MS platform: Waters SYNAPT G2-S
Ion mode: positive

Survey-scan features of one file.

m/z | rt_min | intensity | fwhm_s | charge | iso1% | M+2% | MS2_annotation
663.4514 | 1.26 | 1.0e6 | 17 | 1 | 42 | - | Tris(2,4-di-tert-butylphenyl)phosphate, C42H63O4P [M+H]+
701.4075 | 1.26 | 4.1e5 | 21 | 1 | 41 | - |
721.5041 | 1.26 | 3.9e5 | 17 | 1 | 44 | 10 |
607.3885 | 1.26 | 1.3e5 | 17 | 1 | 37 | - |
685.4331 | 1.26 | 6.8e4 | 22 | - | - | - |
809.5367 | 1.26 | 1.4e4 | 17 | - | - | - |
430.2421 | 1.35 | 2.7e4 | 17 | - | - | - |
479.2750 | 1.35 | 2.7e4 | 17 | - | - | - |
301.2160 | 1.35 | 2.2e4 | 14 | - | - | - |
523.3012 | 1.35 | 2.0e4 | 17 | - | - | - |
285.2207 | 1.35 | 2.0e4 | 14 | - | - | - |
175.1483 | 1.35 | 8.8e3 | 14 | - | - | - |
445.2920 | 1.35 | 8.8e3 | 38 | - | - | - |
123.1168 | 1.35 | 7.8e3 | 14 | - | - | - |
145.1014 | 1.35 | 7.4e3 | 17 | - | - | - |
417.2604 | 1.41 | 1.0e5 | 17 | - | - | - |
485.3573 | 1.41 | 1.0e5 | 17 | - | - | - |
635.4123 | 1.41 | 4.0e4 | 25 | - | - | - |
621.3957 | 1.41 | 2.7e4 | 30 | - | - | - |
119.0857 | 1.41 | 2.5e4 | 14 | - | - | - |
567.3277 | 1.41 | 2.2e4 | 21 | - | - | - |
133.0863 | 1.41 | 1.1e4 | 26 | - | - | - |
177.1121 | 1.41 | 7.8e3 | 21 | - | - | - |
637.3905 | 1.49 | 1.4e5 | 16 | 1 | 28 | - |
167.9939 | 1.49 | 3.3e4 | 16 | - | - | - |
767.4894 | 1.49 | 1.4e4 | 25 | - | - | - |
783.4854 | 1.49 | 1.1e4 | 30 | - | - | - |
489.3178 | 1.55 | 8.4e3 | 25 | - | - | - |
133.0762 | 1.61 | 1.1e5 | 21 | - | - | - |
360.3617 | 1.61 | 3.8e4 | 16 | - | - | - |
844.5234 | 1.70 | 8.5e5 | 21 | - | - | - |
794.5662 | 1.70 | 3.8e4 | 18 | - | - | - |
843.5109 | 1.70 | 3.7e4 | 26 | - | - | - |
793.5552 | 1.70 | 2.1e4 | 18 | - | - | - |
787.4580 | 1.70 | 1.1e4 | 26 | - | - | - |
786.5952 | 1.76 | 2.6e5 | 13 | 1 | 32 | 8 |
822.5362 | 1.76 | 2.0e5 | 23 | 1 | 35 | 21 |
778.5360 | 1.76 | 1.6e5 | 23 | - | - | - |
819.5110 | 1.76 | 6.9e4 | 30 | - | - | - |
770.5662 | 1.76 | 3.9e4 | 21 | 1 | 43 | - |
816.4920 | 1.76 | 1.5e4 | 18 | - | - | - |
758.5673 | 1.85 | 5.2e6 | 13 | 1 | 45 | 19 | C42H81NO8P+
756.5519 | 1.85 | 1.2e6 | 13 | 1 | 43 | - |
796.5231 | 1.85 | 7.5e5 | 18 | 1 | 42 | - |
794.5077 | 1.85 | 1.5e5 | 18 | 1 | 40 | - |
754.5356 | 1.85 | 8.7e4 | 18 | 1 | 46 | - |
623.5011 | 1.85 | 8.5e4 | 14 | 1 | 42 | 30 |
766.5336 | 1.85 | 8.4e4 | 13 | - | - | - |
768.5502 | 1.85 | 4.4e4 | 21 | - | - | - |
496.3389 | 1.91 | 6.5e6 | 12 | - | - | - | LPC 16:0, C24H50NO7P [M+H]+
184.0735 | 1.91 | 6.4e5 | 14 | 1 | 5 | - | C5H15NO4P+
478.3277 | 1.91 | 5.2e5 | 17 | - | - | - |
502.3275 | 1.91 | 1.4e5 | 17 | - | - | - |
518.3211 | 1.91 | 8.3e4 | 17 | - | - | - |
805.4164 | 1.91 | 6.7e4 | 21 | - | - | - |
385.2727 | 1.91 | 3.0e4 | 17 | - | - | - |
599.5012 | 1.91 | 2.1e4 | 14 | - | - | - |
784.4904 | 1.91 | 1.7e4 | 26 | 1 | 36 | - |
133.0860 | 1.91 | 8.9e3 | 56 | - | - | - |
123.0554 | 1.99 | 2.5e5 | 42 | 1 | 6 | - |
365.1564 | 1.99 | 3.1e4 | 35 | 1 | 15 | - |
321.1304 | 1.99 | 2.0e4 | 30 | - | - | - |
721.5037 | 2.05 | 1.1e4 | 33 | - | - | - |
480.2762 | 2.11 | 2.4e5 | 26 | 1 | 27 | 7 |
496.2710 | 2.11 | 4.3e4 | 30 | 1 | 30 | - | C26H42NO6S+
498.2861 | 2.11 | 3.9e4 | 26 | 1 | 32 | 10 |
478.2608 | 2.11 | 2.0e4 | 33 | 1 | 35 | - |
464.2727 | 2.11 | 1.6e4 | 30 | - | - | - |
460.2503 | 2.11 | 1.5e4 | 33 | - | - | - |
497.3027 | 2.11 | 1.1e4 | 21 | - | - | - |
355.2624 | 2.11 | 9.4e3 | 26 | - | - | - |
552.2370 | 2.20 | 1.8e4 | 25 | 1 | 27 | - |
590.1927 | 2.26 | 9.6e3 | 26 | 1 | 26 | - |
371.2269 | 2.26 | 7.5e3 | 42 | 1 | 20 | 29 |
585.2863 | 2.34 | 5.2e4 | 21 | - | - | - |
629.3126 | 2.34 | 5.1e4 | 21 | 1 | 28 | 13 |
608.3831 | 2.34 | 2.0e4 | 21 | 1 | 29 | - |
564.3569 | 2.34 | 1.8e4 | 21 | 1 | 29 | - |
298.0965 | 2.34 | 9.9e3 | 42 | 1 | 14 | - |
136.0395 | 2.34 | 9.6e3 | 30 | - | - | - |
153.0661 | 2.34 | 9.3e3 | 33 | - | - | - |
250.0934 | 2.40 | 8.6e4 | 38 | 1 | 12 | - |
136.0620 | 2.40 | 6.3e4 | 38 | 1 | 6 | - |
673.3384 | 2.40 | 4.4e4 | 21 | 1 | 31 | 14 |
717.3644 | 2.40 | 4.4e4 | 17 | 1 | 31 | 14 |
761.3904 | 2.40 | 3.2e4 | 21 | 1 | 37 | 17 |
652.4089 | 2.40 | 1.8e4 | 21 | - | - | - |
696.4355 | 2.40 | 1.8e4 | 21 | 1 | 34 | - |
740.4607 | 2.40 | 1.4e4 | 21 | 1 | 32 | - |
805.4169 | 2.48 | 3.6e4 | 16 | 1 | 32 | 16 |
849.4434 | 2.48 | 2.9e4 | 21 | - | - | - |
784.4869 | 2.48 | 1.4e4 | 25 | 1 | 42 | 12 |
806.5669 | 2.69 | 2.7e5 | 50 | 1 | 47 | 25 | C46H80NO8P [M+H]+
782.5663 | 2.69 | 2.1e5 | 21 | 1 | 42 | 29 |
780.5506 | 2.69 | 7.6e4 | 50 | 1 | 47 | - |
832.5816 | 2.69 | 3.0e4 | 50 | - | - | - | PC 40:7, C48H82NO8P [M+H]+
167.0927 | 2.69 | 2.8e4 | 30 | - | - | - |
805.5537 | 2.69 | 2.2e4 | 50 | - | - | - |
448.3407 | 2.69 | 1.3e4 | 33 | 1 | 27 | - |
139.0980 | 2.69 | 7.8e3 | 30 | - | - | - |
758.5667 | 2.75 | 2.3e5 | 50 | 1 | 42 | - | PC 34:2, C42H80NO8P [M+H]+
756.5510 | 2.75 | 5.3e4 | 50 | - | - | - |
596.2981 | 2.75 | 3.3e4 | 42 | 1 | 32 | 16 |
426.3561 | 2.75 | 7.4e3 | 38 | 1 | 35 | - |
634.2538 | 2.83 | 2.2e4 | 66 | 1 | 35 | - |
618.2790 | 2.83 | 1.5e4 | 63 | 1 | 35 | - |
465.2837 | 2.89 | 8.2e3 | 37 | - | - | - |
462.2659 | 3.04 | 5.5e5 | 30 | 1 | 26 | 9 |
554.2526 | 3.04 | 1.9e5 | 51 | 1 | 27 | 14 |
592.2086 | 3.04 | 1.2e5 | 25 | 1 | 25 | 20 |
337.2520 | 3.04 | 5.3e4 | 51 | 1 | 26 | 4 | C24H33O+
536.2428 | 3.04 | 1.2e4 | 51 | 1 | 29 | - |
319.2415 | 3.10 | 1.5e4 | 51 | 1 | 27 | - |
544.3378 | 3.39 | 3.2e5 | 26 | 1 | 27 | 29 | LPC 20:4, C28H50NO7P [M+H]+
568.3379 | 3.39 | 2.5e5 | 30 | 1 | 29 | 10 | LPC 22:6, C30H50NO7P [M+H]+
506.3581 | 3.39 | 1.5e4 | 30 | 1 | 27 | - |
564.3251 | 3.39 | 1.4e4 | 26 | - | - | - |
608.2989 | 3.39 | 1.2e4 | 30 | - | - | - |
526.3269 | 3.39 | 8.9e3 | 30 | 1 | 22 | - |
548.3640 | 3.39 | 8.5e3 | 25 | - | - | - |
524.3692 | 3.47 | 4.8e5 | 26 | 1 | 25 | 4 | LPC 18:0, C26H54NO7P [M+H]+
522.3532 | 3.47 | 3.8e5 | 26 | 1 | 23 | - |
504.3423 | 3.47 | 1.2e4 | 35 | 1 | 32 | - |
520.3380 | 3.53 | 6.5e5 | 25 | 1 | 26 | - | LPC 18:2, C26H50NO7P [M+H]+
480.2764 | 3.53 | 2.2e5 | 63 | 1 | 26 | 7 |
136.0620 | 3.53 | 9.4e4 | 25 | 1 | 6 | - | C5H6N5+
184.0734 | 3.53 | 6.4e4 | 42 | 1 | 5 | - |
542.3207 | 3.53 | 6.3e4 | 25 | 1 | 28 | - |
104.1071 | 3.53 | 4.1e4 | 33 | 1 | 5 | - |
498.2870 | 3.53 | 3.3e4 | 25 | 1 | 28 | 9 |
502.3274 | 3.53 | 2.0e4 | 30 | 1 | 30 | - |
510.3535 | 3.53 | 1.7e4 | 25 | 1 | 32 | - |
497.3031 | 3.53 | 7.9e3 | 25 | - | - | - |
496.3384 | 3.59 | 1.8e6 | 26 | 1 | 24 | 4 | LPC 16:0, C24H50NO7P [M+H]+
478.3277 | 3.59 | 5.8e4 | 30 | 1 | 26 | 6 |
460.2502 | 3.59 | 9.6e3 | 35 | 1 | 31 | - |
494.3225 | 3.68 | 4.4e4 | 25 | 1 | 27 | - |
191.0487 | 3.74 | 9.4e3 | 30 | - | - | - |
526.2908 | 3.82 | 2.8e4 | 35 | 1 | 30 | 11 |
502.2909 | 3.88 | 4.2e4 | 30 | 1 | 28 | 16 |
540.2462 | 3.88 | 1.6e4 | 38 | - | - | - |
564.2459 | 3.88 | 8.5e3 | 47 | 1 | 31 | 18 |
484.2806 | 3.88 | 8.2e3 | 30 | 1 | 29 | - |
482.3222 | 3.96 | 2.0e4 | 35 | 1 | 27 | - |
480.3070 | 3.96 | 1.9e4 | 30 | 1 | 25 | - |
268.1037 | 4.03 | 4.5e4 | 25 | 1 | 13 | - |
518.2613 | 4.03 | 8.4e3 | 30 | 1 | 38 | - |
534.2938 | 4.09 | 6.4e5 | 37 | 1 | 23 | 9 |
558.2937 | 4.09 | 2.1e5 | 33 | 1 | 27 | - |
518.3198 | 4.09 | 1.8e5 | 25 | 1 | 23 | - | C24H50NNaO7P+
475.2204 | 4.09 | 2.0e4 | 37 | 1 | 23 | 8 |
459.2464 | 4.09 | 1.9e4 | 30 | - | - | - |
796.5224 | 4.09 | 1.6e4 | 25 | - | - | - |
532.2777 | 4.09 | 1.5e4 | 47 | 1 | 33 | - |
820.5220 | 4.09 | 1.4e4 | 25 | 1 | 37 | 35 |
520.2719 | 4.09 | 1.3e4 | 105 | 1 | 35 | 16 |
478.2910 | 4.09 | 8.9e3 | 30 | 1 | 24 | - |
499.2205 | 4.09 | 8.5e3 | 30 | - | - | - |
845.5259 | 4.09 | 8.0e3 | 25 | 1 | 68 | - |
562.3244 | 4.17 | 2.8e5 | 21 | 1 | 26 | 10 |
582.2936 | 4.17 | 1.9e5 | 17 | 1 | 27 | 23 |
606.2934 | 4.17 | 1.5e5 | 21 | 1 | 30 | 17 |
546.3508 | 4.17 | 1.1e5 | 21 | 1 | 24 | 7 |
566.3197 | 4.17 | 5.1e4 | 17 | 1 | 29 | - |
590.3196 | 4.17 | 3.8e4 | 21 | 1 | 32 | 9 |
454.2910 | 4.17 | 2.1e4 | 30 | 1 | 25 | - |
492.2466 | 4.17 | 1.5e4 | 25 | 1 | 29 | 15 |
313.2733 | 4.17 | 1.1e4 | 52 | - | - | - |
560.2606 | 4.17 | 1.1e4 | 47 | 1 | 35 | - |
113.0347 | 4.17 | 1.1e4 | 25 | - | - | - |
487.2779 | 4.17 | 8.7e3 | 21 | 1 | 34 | - |
436.2808 | 4.17 | 8.7e3 | 35 | 1 | 24 | - |
523.2202 | 4.17 | 8.7e3 | 17 | - | - | - |
476.2731 | 4.17 | 7.4e3 | 25 | - | - | - |
560.3078 | 4.23 | 2.1e5 | 25 | 1 | 24 | - |
576.2345 | 4.23 | 6.0e4 | 42 | 1 | 27 | 15 |
227.1398 | 4.23 | 1.6e4 | 26 | - | - | - |
580.2785 | 4.23 | 1.2e4 | 25 | 1 | 30 | - |
503.2521 | 4.23 | 8.3e3 | 25 | 1 | 26 | - |
485.2613 | 4.23 | 7.5e3 | 21 | - | - | - |
563.2196 | 4.23 | 7.3e3 | 33 | 1 | 20 | - |
538.2783 | 4.31 | 3.9e4 | 127 | 1 | 28 | 7 |
302.1954 | 4.31 | 9.4e3 | 26 | - | - | - |
137.0462 | 4.52 | 1.9e6 | 26 | 1 | 5 | - |
119.0354 | 4.52 | 4.9e4 | 26 | 1 | 6 | - |
652.3351 | 4.52 | 2.1e4 | 21 | 1 | 34 | - |
110.0350 | 4.58 | 4.0e4 | 26 | 1 | 6 | - |
634.2538 | 4.66 | 1.1e5 | 24 | 1 | 28 | 16 |
618.2796 | 4.66 | 4.6e4 | 24 | 1 | 32 | 12 |
332.3307 | 4.87 | 6.8e4 | 260 | 1 | 25 | 3 |
304.2994 | 4.87 | 3.7e4 | 262 | 1 | 24 | 3 |
360.3617 | 4.95 | 1.1e4 | 257 | 1 | 29 | - |
208.1695 | 4.95 | 9.1e3 | 260 | - | - | - |
240.2321 | 5.01 | 1.4e4 | 75 | - | - | - |
760.2177 | 5.01 | 1.1e4 | 88 | 1 | 44 | 22 |
240.1020 | 5.07 | 2.8e5 | 21 | 1 | 15 | 1 | C15H14NO2+
832.2382 | 5.07 | 1.3e4 | 88 | 1 | 78 | 70 |
166.0726 | 5.15 | 1.2e4 | 17 | - | - | - |
377.1447 | 5.21 | 7.6e4 | 17 | 1 | 18 | - | C17H21N4O6+
596.2981 | 5.21 | 6.7e4 | 29 | 1 | 31 | 10 |
